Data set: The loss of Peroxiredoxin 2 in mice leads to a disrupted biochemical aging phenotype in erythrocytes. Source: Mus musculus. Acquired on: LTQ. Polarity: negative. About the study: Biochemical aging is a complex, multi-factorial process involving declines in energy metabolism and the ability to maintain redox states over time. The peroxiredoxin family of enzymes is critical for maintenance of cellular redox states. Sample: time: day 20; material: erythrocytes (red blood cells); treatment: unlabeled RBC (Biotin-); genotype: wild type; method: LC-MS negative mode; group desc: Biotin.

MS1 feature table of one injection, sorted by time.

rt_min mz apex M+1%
2.28 416.7 1.4e3 -
2.29 329.5 1.6e3 -
2.29 558.1 1.4e3 -
2.29 333.4 1.3e3 -
2.29 328.9 2.1e3 -
2.30 132.3 4.5e3 -
2.30 417.2 1.5e3 -
2.30 202.1 1.5e3 -
2.31 326.6 1.4e3 -
2.32 120.3 3.6e3 -
2.33 270.1 2.4e3 -
2.33 312.0 1.7e3 -
2.35 383.2 8.2e3 22
2.37 156.2 1.7e3 -
2.38 250.6 2.7e3 -
2.38 252.0 1.5e3 -
2.39 316.5 2.9e3 -
2.39 312.6 1.6e3 -
2.39 268.7 1.5e3 -
2.40 363.3 2.0e3 -
2.40 266.6 1.7e3 -
2.41 573.4 1.8e3 34
2.41 329.6 1.3e3 -
2.43 206.2 2.5e3 -
2.43 210.1 2.2e3 -
2.44 238.1 3.9e3 -
2.44 558.9 3.5e3 -
2.44 560.8 2.0e3 -
2.44 267.1 2.3e3 -
2.44 239.1 2.0e3 -
2.44 280.3 1.7e3 -
2.45 417.0 1.5e3 -
2.46 329.2 2.1e3 -
2.46 358.2 1.7e3 28
2.46 327.0 1.4e3 -
2.47 328.4 2.2e3 -
2.47 259.0 1.5e3 -
2.47 126.2 1.1e4 -
2.47 273.1 1.6e3 -
2.48 254.3 1.0e4 -
2.48 272.2 4.2e3 -
2.48 237.1 2.7e3 -
2.48 316.1 2.1e3 -
2.49 330.2 1.5e3 -
2.50 271.3 3.0e3 -
2.50 378.9 1.4e3 -
2.51 433.8 1.5e3 -
2.51 236.4 1.5e3 -
2.51 432.8 1.3e3 -
2.53 427.3 6.6e3 23
2.54 148.2 7.4e3 -
2.54 144.3 5.2e3 -
2.54 333.4 1.9e3 -
2.55 356.6 1.5e3 -
2.56 350.5 2.4e3 -
2.56 160.2 2.2e3 -
2.56 388.7 1.7e3 -
2.57 372.7 2.4e3 -
2.57 373.8 1.4e3 -
2.58 357.0 5.2e3 21
2.58 313.0 1.8e3 -
2.60 156.4 3.2e3 -
2.61 389.1 3.4e3 -
2.61 170.2 3.3e3 -
2.61 266.8 2.8e3 -
2.61 330.6 2.4e3 -
2.61 240.1 2.2e3 -
2.61 216.3 1.7e3 -
2.61 260.8 1.6e3 -
2.63 268.6 1.5e3 -
2.64 194.1 4.6e3 -
2.64 417.3 1.4e3 -
2.64 418.5 1.4e3 43
2.64 228.9 8.6e3 -
2.66 267.2 2.3e3 -
2.67 225.2 2.6e3 -
2.68 471.3 7.8e3 16
2.68 272.8 1.8e3 -
2.68 365.3 1.6e3 -
2.69 329.1 2.7e3 -
2.70 237.1 3.3e3 -
2.70 280.4 1.5e3 -
2.70 338.7 1.3e3 -
2.70 187.1 5.7e3 -
2.71 259.9 1.5e3 -
2.71 368.2 1.5e3 -
2.72 367.1 2.8e3 -
2.72 246.3 1.8e3 -
2.72 366.4 1.6e3 -
2.73 203.1 4.0e3 -
2.73 374.1 1.3e3 -
2.73 398.6 1.3e3 -
2.74 238.1 5.9e3 -
2.74 460.1 1.9e3 -
2.74 274.3 1.3e3 -
2.75 363.4 2.0e3 -
2.76 177.2 6.8e3 -
2.76 338.5 1.4e3 -
2.76 329.7 1.7e3 -
2.76 400.4 1.5e3 -
2.77 178.1 1.5e4 -
2.77 434.2 1.6e3 -
2.77 325.0 1.6e3 -
2.77 514.4 1.3e3 -
2.77 331.3 1.3e3 -
2.78 273.2 1.8e3 -
2.78 482.5 1.3e3 -
2.79 191.1 3.3e3 -
2.79 316.0 1.6e3 -
2.79 327.7 1.4e3 -
2.79 300.2 1.4e3 -
2.79 339.4 1.3e3 -
2.80 228.3 3.4e3 -
2.81 413.3 4.7e3 35
2.81 412.5 1.6e3 -
2.82 515.4 5.8e3 43
2.82 250.8 4.3e3 -
2.82 328.3 2.9e3 -
2.82 356.6 1.9e3 -
2.82 314.9 1.5e3 -
2.83 330.5 1.9e3 -
2.83 514.9 1.3e3 -
2.83 312.6 2.3e3 -
2.83 295.2 2.2e3 -
2.84 400.1 2.2e3 -
2.85 574.1 1.6e3 -
2.85 441.7 1.3e3 -
2.85 252.4 1.3e3 -
2.86 334.6 3.0e3 -
2.86 350.6 1.9e3 -
2.86 140.2 1.7e3 -
2.86 212.3 5.1e3 -
2.86 270.2 4.0e3 -
2.86 242.4 2.8e3 -
2.86 250.3 2.3e3 -
2.86 373.0 2.0e3 -
2.87 272.1 2.1e3 -
2.88 284.4 8.3e3 -
2.88 223.1 7.9e3 23
2.88 222.1 1.7e3 -
2.88 303.3 1.3e3 -
2.89 494.9 6.4e3 -
2.89 144.3 4.6e3 -
2.89 821.1 3.9e3 50
2.89 286.5 2.7e3 -
2.89 293.3 2.6e3 -
2.89 296.1 2.3e3 -
2.89 310.5 2.3e3 -
2.89 249.0 2.1e3 -
2.89 860.8 1.7e3 -
2.89 384.0 1.4e3 -
2.90 233.9 9.2e3 -
2.90 236.0 6.5e3 -
2.90 496.9 3.6e3 21
2.90 235.1 2.8e3 -
2.90 440.0 2.4e3 -
2.90 326.6 2.2e3 -
2.90 435.2 2.1e3 -
2.90 298.2 2.0e3 -
2.90 640.9 1.8e3 -
2.90 330.9 1.8e3 -
2.90 294.0 1.7e3 -
2.90 251.4 1.5e3 -
2.90 620.4 1.3e3 -
2.91 421.1 1.1e4 23
2.91 238.1 4.3e3 -
2.91 313.2 3.4e3 -
2.91 823.1 2.6e3 -
2.91 818.9 2.2e3 39
2.91 341.2 1.5e3 -
2.91 391.3 1.4e3 -
2.91 305.3 1.4e3 -
2.91 282.1 1.1e4 -
2.91 284.2 6.1e3 -
2.91 258.2 3.1e3 -
2.91 217.1 3.0e3 -
2.91 380.3 1.3e3 -
2.91 314.6 1.3e3 -
2.92 178.2 1.1e4 -
2.92 641.9 3.0e3 41
2.92 640.0 2.9e3 -
2.92 862.9 1.7e3 -
2.92 248.1 1.6e3 -
2.93 385.1 1.8e3 -
2.94 559.4 9.0e3 23
2.94 118.3 2.3e3 -
2.94 367.7 1.4e3 -
2.94 366.5 1.4e3 -
2.95 365.6 2.5e3 -
2.96 387.9 1.7e3 -
2.97 372.2 1.9e3 -
2.97 424.4 1.3e3 -
2.97 189.2 5.7e3 -
2.98 363.1 1.7e3 -
2.98 365.3 1.7e3 -
3.00 258.5 1.8e3 -
3.00 280.3 1.3e3 -
3.01 536.2 1.5e3 -
3.01 478.4 1.3e3 -
3.02 268.2 3.2e3 -
